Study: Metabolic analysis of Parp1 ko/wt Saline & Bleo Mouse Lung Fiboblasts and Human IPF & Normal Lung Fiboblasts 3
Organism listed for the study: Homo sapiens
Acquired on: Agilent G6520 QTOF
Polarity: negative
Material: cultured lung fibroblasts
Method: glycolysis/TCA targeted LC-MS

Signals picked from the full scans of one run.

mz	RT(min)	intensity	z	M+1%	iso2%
187.099	5.20	6.7e2	-	-	-
868.534	5.22	6.4e2	-	-	-
421.115	5.23	1.4e3	1	30	-
302.222	5.23	9.2e2	-	-	-
305.020	5.25	1.0e3	-	-	-
295.231	5.25	7.6e2	-	-	-
347.010	5.25	6.7e2	-	-	-
355.047	5.25	6.5e2	-	-	-
723.500	5.25	5.7e2	-	-	-
150.044	5.27	1.6e3	-	-	-
843.533	5.27	8.4e2	-	-	-
897.012	5.27	7.9e2	-	-	-
982.286	5.27	7.9e2	1	42	-
483.177	5.28	1.4e3	-	-	-
354.051	5.28	1.2e3	-	-	-
377.084	5.28	9.7e2	-	-	-
320.231	5.28	8.1e2	-	-	-
172.988	5.28	7.9e2	-	-	-
223.167	5.28	7.7e2	-	-	-
355.197	5.28	6.6e2	-	-	-
513.208	5.30	1.2e3	-	-	-
675.215	5.30	1.1e3	-	-	-
218.030	5.30	1.0e3	-	-	-
223.019	5.30	8.7e2	-	-	-
1008.002	5.32	1.1e3	-	-	-
221.066	5.32	9.1e2	-	-	-
244.065	5.32	7.7e2	-	-	-
935.963	5.32	7.0e2	-	-	-
968.995	5.32	6.9e2	-	-	-
785.978	5.32	6.2e2	-	-	-
309.170	5.33	7.1e2	-	-	-
214.185	5.33	6.9e2	-	-	-
529.256	5.35	1.4e3	-	-	-
153.035	5.35	1.0e3	-	-	-
117.018	5.35	6.4e2	-	-	-
152.042	5.35	6.3e2	-	-	-
421.226	5.37	1.0e3	-	-	-
387.168	5.37	8.9e2	-	-	-
819.521	5.38	9.6e2	1	42	-
484.274	5.38	9.6e2	-	-	-
190.017	5.38	6.7e2	-	-	-
136.016	5.40	1.2e3	-	-	-
237.016	5.40	9.5e2	-	-	-
421.110	5.42	1.5e3	-	-	-
476.070	5.42	6.9e2	-	-	-
225.071	5.43	8.3e2	-	-	-
235.179	5.43	7.1e2	-	-	-
511.291	5.43	7.0e2	-	-	-
181.007	5.43	6.9e2	-	-	-
233.154	5.43	5.8e2	-	-	-
357.930	5.45	9.9e2	-	-	-
300.207	5.45	7.3e2	-	-	-
495.275	5.45	6.9e2	-	-	-
171.006	5.45	6.1e2	-	-	-
299.254	5.47	1.7e3	-	-	-
295.227	5.47	9.5e2	-	-	-
433.330	5.47	7.9e2	-	-	-
265.149	5.47	7.0e2	-	-	-
244.068	5.47	6.3e2	-	-	-
447.129	5.48	6.0e2	-	-	-
359.119	5.48	5.8e2	-	-	-
176.986	5.50	8.3e2	-	-	-
367.105	5.52	1.4e3	-	-	-
244.138	5.52	7.3e2	-	-	-
481.257	5.53	1.7e3	-	-	-
215.164	5.53	9.1e2	-	-	-
299.251	5.55	1.6e3	-	-	-
208.070	5.55	1.5e3	-	-	-
377.080	5.55	8.0e2	-	-	-
433.328	5.55	6.6e2	-	-	-
125.023	5.55	6.4e2	-	-	-
112.985	5.57	8.2e2	-	-	-
299.000	5.57	7.8e2	-	-	-
188.020	5.57	6.0e2	-	-	-
767.538	5.57	5.8e2	-	-	-
280.233	5.58	7.0e2	-	-	-
242.170	5.58	6.7e2	-	-	-
117.018	5.58	6.4e2	-	-	-
269.239	5.60	1.2e3	-	-	-
241.084	5.60	7.7e2	-	-	-
271.226	5.62	8.6e2	-	-	-
244.134	5.62	7.3e2	-	-	-
351.216	5.62	6.0e2	-	-	-
177.041	5.63	7.0e2	-	-	-
529.262	5.63	6.6e2	-	-	-
221.061	5.63	6.5e2	-	-	-
267.228	5.63	6.5e2	-	-	-
181.062	5.65	1.0e3	-	-	-
271.082	5.65	6.7e2	-	-	-
709.941	5.65	5.8e2	-	-	-
299.254	5.68	1.4e3	-	-	-
317.120	5.68	1.0e3	-	-	-
347.008	5.68	8.3e2	-	-	-
325.181	5.68	6.5e2	-	-	-
310.140	5.70	9.7e2	-	-	-
225.075	5.70	6.3e2	-	-	-
340.990	5.70	6.2e2	-	-	-
150.935	5.70	6.1e2	-	-	-
297.145	5.72	8.4e2	-	-	-
329.244	5.72	6.8e2	-	-	-
117.015	5.72	5.9e2	-	-	-
286.103	5.72	5.8e2	-	-	-
174.991	5.73	1.0e3	-	-	-
309.170	5.73	6.9e2	-	-	-
237.013	5.73	5.9e2	-	-	-
201.034	5.73	5.8e2	-	-	-
311.166	5.75	1.4e3	-	-	-
277.024	5.75	7.8e2	-	-	-
299.004	5.75	6.2e2	-	-	-
171.100	5.77	9.8e2	-	-	-
1034.990	5.77	8.0e2	-	-	-
200.171	5.77	6.7e2	-	-	-
242.169	5.78	8.6e2	-	-	-
267.232	5.78	7.3e2	-	-	-
984.990	5.78	7.0e2	-	-	-
221.012	5.80	1.3e3	-	-	-
218.033	5.80	1.1e3	-	-	-
151.044	5.80	1.0e3	-	-	-
421.121	5.80	1.0e3	-	-	-
277.020	5.80	7.5e2	-	-	-
223.019	5.80	7.4e2	-	-	-
271.086	5.80	5.9e2	-	-	-
269.244	5.82	1.2e3	-	-	-
351.221	5.82	8.0e2	-	-	-
684.603	5.82	5.9e2	-	-	-
154.943	5.83	8.6e2	-	-	-
345.136	5.83	7.6e2	-	-	-
417.072	5.83	7.2e2	-	-	-
187.104	5.85	7.1e2	-	-	-
297.145	5.85	6.8e2	-	-	-
421.220	5.87	6.0e2	-	-	-
268.102	5.88	9.1e2	-	-	-
698.621	5.88	7.5e2	1	58	-
209.071	5.88	6.3e2	-	-	-
399.112	5.88	5.8e2	-	-	-
383.143	5.90	1.2e3	-	-	-
248.043	5.90	7.9e2	-	-	-
244.138	5.90	7.5e2	-	-	-
318.075	5.92	7.2e2	-	-	-
218.029	5.93	8.1e2	-	-	-
981.693	5.93	6.5e2	-	-	-
297.142	5.93	5.8e2	-	-	-
377.086	5.95	1.5e3	-	-	-
1008.007	5.95	1.0e3	-	-	-
1034.998	5.95	6.9e2	-	-	-
241.078	5.95	6.7e2	-	-	-
142.018	5.95	6.5e2	-	-	-
675.211	5.95	6.2e2	-	-	-
223.022	5.97	8.6e2	-	-	-
262.058	5.97	6.1e2	-	-	-
129.089	5.98	7.4e2	-	-	-
884.527	6.02	7.4e2	-	-	-
166.072	6.02	6.0e2	-	-	-
263.052	6.05	1.0e3	-	-	-
327.228	6.05	9.4e2	-	-	-
978.974	6.05	9.3e2	-	-	-
235.179	6.05	8.9e2	-	-	-
271.229	6.05	7.5e2	-	-	-
152.931	6.05	6.3e2	-	-	-
1010.027	6.05	5.8e2	-	-	-
181.061	6.08	8.9e2	-	-	-
509.286	6.10	8.8e2	1	41	-
318.080	6.10	7.4e2	-	-	-
309.171	6.10	6.7e2	-	-	-
187.100	6.10	5.8e2	-	-	-
243.074	6.12	1.3e3	-	-	-
311.170	6.13	9.7e2	-	-	-
353.048	6.13	6.7e2	-	-	-
279.230	6.15	1.3e3	-	-	-
253.131	6.15	1.0e3	-	-	-
129.091	6.15	9.0e2	-	-	-
268.102	6.15	8.9e2	-	-	-
884.012	6.15	6.5e2	-	-	-
269.245	6.17	1.1e3	-	-	-
150.044	6.17	7.7e2	-	-	-
351.219	6.18	8.0e2	-	-	-
151.045	6.18	7.8e2	-	-	-
209.071	6.18	7.7e2	-	-	-
305.028	6.18	7.5e2	-	-	-
968.990	6.18	5.9e2	-	-	-
869.556	6.18	5.8e2	-	-	-
121.031	6.22	1.4e3	-	-	-
377.083	6.22	1.2e3	-	-	-
248.043	6.22	1.1e3	-	-	-
293.073	6.22	1.0e3	-	-	-
1031.009	6.22	7.4e2	-	-	-
166.077	6.22	7.2e2	-	-	-
208.070	6.23	1.2e3	-	-	-
345.138	6.23	9.2e2	-	-	-
271.083	6.23	8.8e2	-	-	-
345.085	6.23	6.3e2	-	-	-
329.150	6.23	6.0e2	-	-	-
383.143	6.23	5.9e2	-	-	-
482.169	6.25	9.0e2	-	-	-
960.986	6.27	7.5e2	-	-	-
481.960	6.27	7.1e2	-	-	-
325.013	6.27	7.0e2	-	-	-
785.975	6.27	6.3e2	-	-	-
197.059	6.27	5.8e2	-	-	-
293.074	6.28	1.1e3	-	-	-
347.007	6.28	5.8e2	-	-	-
780.026	6.30	1.1e3	-	-	-
999.013	6.30	9.3e2	-	-	-
317.118	6.33	1.1e3	-	-	-
1007.998	6.33	9.2e2	-	-	-
177.038	6.33	7.2e2	-	-	-
593.975	6.35	8.4e2	-	-	-
299.003	6.35	8.2e2	-	-	-
225.079	6.35	7.0e2	-	-	-
176.044	6.37	1.5e3	-	-	-
482.174	6.37	1.1e3	-	-	-
698.621	6.37	8.8e2	-	-	-
293.072	6.38	1.1e3	-	-	-
294.174	6.38	7.9e2	-	-	-
318.072	6.38	7.6e2	-	-	-
150.042	6.38	6.7e2	-	-	-
149.048	6.42	7.9e2	-	-	-
242.215	6.42	6.7e2	-	-	-
154.946	6.43	9.2e2	-	-	-
978.982	6.45	8.3e2	-	-	-
158.082	6.45	5.8e2	-	-	-
421.174	6.47	9.6e2	-	-	-
171.005	6.47	8.7e2	-	-	-
329.150	6.47	7.9e2	-	-	-
305.242	6.47	7.9e2	-	-	-
469.943	6.47	6.0e2	-	-	-
180.053	6.48	1.1e3	-	-	-
347.006	6.48	8.7e2	-	-	-
376.138	6.48	6.0e2	-	-	-
243.079	6.52	1.5e3	-	-	-
116.972	6.52	1.4e3	-	-	-
208.068	6.52	1.2e3	-	-	-
242.171	6.53	1.1e3	-	-	-
164.188	6.53	8.7e2	-	-	-
250.038	6.53	6.6e2	-	-	-
263.054	6.55	9.1e2	-	-	-
325.021	6.57	6.8e2	-	-	-
228.204	6.57	6.2e2	-	-	-
138.019	6.58	1.1e3	-	-	-
357.930	6.58	9.3e2	-	-	-
999.022	6.58	8.9e2	-	-	-
318.081	6.58	8.8e2	-	-	-
253.129	6.58	7.7e2	-	-	-
152.931	6.60	8.0e2	-	-	-
201.038	6.60	7.6e2	-	-	-
387.015	6.60	7.1e2	-	-	-
151.048	6.60	6.1e2	-	-	-
223.020	6.62	8.4e2	-	-	-
262.057	6.62	7.4e2	-	-	-
150.933	6.63	8.4e2	-	-	-
213.961	6.63	5.8e2	-	-	-
271.092	6.68	6.4e2	-	-	-
92.927	6.70	7.5e2	-	-	-
113.021	6.72	9.4e2	-	-	-
339.026	6.72	7.6e2	-	-	-
265.009	6.72	6.0e2	-	-	-
345.088	6.73	7.6e2	-	-	-
136.891	6.75	1.5e3	-	-	-
208.072	6.78	1.2e3	-	-	-
158.125	6.78	1.1e3	-	-	-
242.166	6.78	8.5e2	-	-	-
193.051	6.80	1.5e3	-	-	-
293.074	6.80	9.3e2	-	-	-
1031.014	6.80	8.7e2	-	-	-
311.167	6.82	7.7e2	-	-	-
417.070	6.85	7.5e2	-	-	-
481.963	6.85	7.1e2	-	-	-
158.080	6.87	5.8e2	-	-	-
339.029	6.88	8.6e2	-	-	-
345.141	6.88	7.5e2	-	-	-
248.041	6.90	1.4e3	-	-	-
305.019	6.90	9.0e2	-	-	-
274.050	6.90	8.4e2	-	-	-
225.081	6.90	7.0e2	-	-	-
208.931	6.90	6.6e2	-	-	-
593.981	6.90	5.8e2	-	-	-
176.044	6.92	1.5e3	-	-	-
935.967	6.92	8.9e2	-	-	-
149.045	6.92	7.5e2	-	-	-
271.086	6.92	7.3e2	-	-	-
960.994	6.92	5.7e2	-	-	-
766.534	6.93	6.5e2	-	-	-
282.080	6.95	6.8e2	-	-	-
757.980	6.95	6.8e2	-	-	-
282.249	6.95	5.9e2	-	-	-
158.124	6.97	1.0e3	-	-	-
271.083	6.98	7.8e2	-	-	-
121.035	7.03	9.3e2	-	-	-
339.035	7.03	7.2e2	-	-	-
171.101	7.05	9.7e2	-	-	-
199.170	7.07	8.5e2	-	-	-
223.022	7.07	7.2e2	-	-	-
204.084	7.07	6.4e2	-	-	-
174.990	7.08	8.6e2	-	-	-
299.001	7.08	8.2e2	-	-	-
263.052	7.10	1.3e3	-	-	-
978.976	7.10	9.5e2	-	-	-
135.894	7.10	6.4e2	-	-	-
469.944	7.10	6.1e2	-	-	-
208.070	7.12	1.4e3	-	-	-
1008.004	7.12	1.2e3	-	-	-
305.243	7.12	7.0e2	-	-	-
269.242	7.13	7.8e2	-	-	-
208.935	7.13	6.5e2	-	-	-
709.946	7.13	5.9e2	-	-	-
158.127	7.15	9.3e2	-	-	-
243.078	7.15	6.8e2	-	-	-
249.974	7.15	6.4e2	-	-	-
1006.973	7.17	5.8e2	-	-	-
242.171	7.18	7.9e2	-	-	-
112.984	7.18	7.7e2	-	-	-
199.165	7.20	9.2e2	-	-	-
269.244	7.20	8.5e2	-	-	-
242.216	7.20	6.3e2	-	-	-
345.139	7.22	6.2e2	-	-	-
709.937	7.23	6.3e2	-	-	-
265.147	7.23	6.1e2	-	-	-
298.998	7.25	7.9e2	-	-	-
151.047	7.25	7.3e2	-	-	-
1034.989	7.25	7.2e2	-	-	-
177.040	7.27	7.9e2	-	-	-
187.131	7.27	6.6e2	-	-	-
248.044	7.28	1.3e3	-	-	-
129.090	7.28	1.1e3	-	-	-
274.051	7.28	8.0e2	-	-	-
225.078	7.28	7.8e2	-	-	-
289.107	7.28	7.2e2	-	-	-
305.021	7.28	7.0e2	-	-	-
481.962	7.28	6.8e2	-	-	-
984.990	7.28	6.7e2	-	-	-
982.281	7.28	6.6e2	-	-	-
138.018	7.28	6.3e2	-	-	-
209.071	7.28	6.1e2	-	-	-
180.043	7.30	7.0e2	-	-	-
325.017	7.32	6.5e2	-	-	-
1036.069	7.32	5.9e2	-	-	-
185.155	7.33	9.0e2	-	-	-
129.085	7.35	1.2e3	-	-	-
780.026	7.35	1.0e3	-	-	-
357.927	7.35	6.7e2	-	-	-
199.169	7.37	1.0e3	-	-	-
150.935	7.37	9.1e2	-	-	-
293.176	7.37	7.8e2	-	-	-
262.060	7.37	7.0e2	-	-	-
1034.985	7.37	6.6e2	-	-	-
271.087	7.38	8.0e2	-	-	-
151.042	7.40	9.2e2	-	-	-
345.009	7.40	8.1e2	-	-	-
323.111	7.40	7.0e2	-	-	-
785.972	7.40	5.8e2	-	-	-
796.021	7.42	1.0e3	-	-	-
225.083	7.42	5.9e2	-	-	-
136.033	7.45	9.0e2	-	-	-
235.181	7.45	8.8e2	-	-	-
171.101	7.47	1.2e3	-	-	-
417.071	7.47	7.2e2	-	-	-
165.076	7.48	1.1e3	-	-	-
351.220	7.48	7.7e2	-	-	-
357.930	7.50	9.4e2	-	-	-
603.959	7.50	9.0e2	-	-	-
274.053	7.50	7.8e2	-	-	-
265.014	7.50	6.0e2	-	-	-
129.089	7.52	1.6e3	-	-	-
339.030	7.52	8.0e2	-	-	-
423.093	7.52	6.3e2	-	-	-
265.149	7.52	6.1e2	-	-	-
209.068	7.53	6.7e2	-	-	-
211.068	7.53	6.6e2	-	-	-
684.599	7.53	6.4e2	-	-	-
177.039	7.55	9.5e2	-	-	-
968.995	7.57	6.9e2	-	-	-
121.033	7.58	1.2e3	-	-	-
325.011	7.58	6.3e2	-	-	-
208.071	7.60	1.6e3	-	-	-
693.970	7.60	1.3e3	-	-	-
211.063	7.60	7.3e2	-	-	-
329.190	7.60	6.5e2	-	-	-
171.010	7.62	1.2e3	-	-	-
208.933	7.62	7.5e2	-	-	-
150.932	7.62	7.3e2	-	-	-
481.962	7.62	6.6e2	-	-	-
709.937	7.62	5.8e2	-	-	-
305.015	7.65	1.1e3	-	-	-
151.045	7.65	9.3e2	-	-	-
935.967	7.67	1.0e3	-	-	-
299.000	7.67	9.0e2	-	-	-
347.010	7.67	8.2e2	-	-	-
999.007	7.67	7.5e2	-	-	-
176.989	7.68	1.2e3	-	-	-
828.987	7.68	7.8e2	-	-	-
181.003	7.68	6.0e2	-	-	-
207.012	7.70	8.5e2	-	-	-
757.979	7.70	8.2e2	-	-	-
994.028	7.70	7.8e2	-	-	-
269.247	7.70	6.8e2	-	-	-
483.168	7.70	6.3e2	-	-	-
339.035	7.70	6.0e2	-	-	-
248.042	7.72	1.1e3	-	-	-
142.022	7.72	5.9e2	-	-	-
289.102	7.73	1.4e3	-	-	-
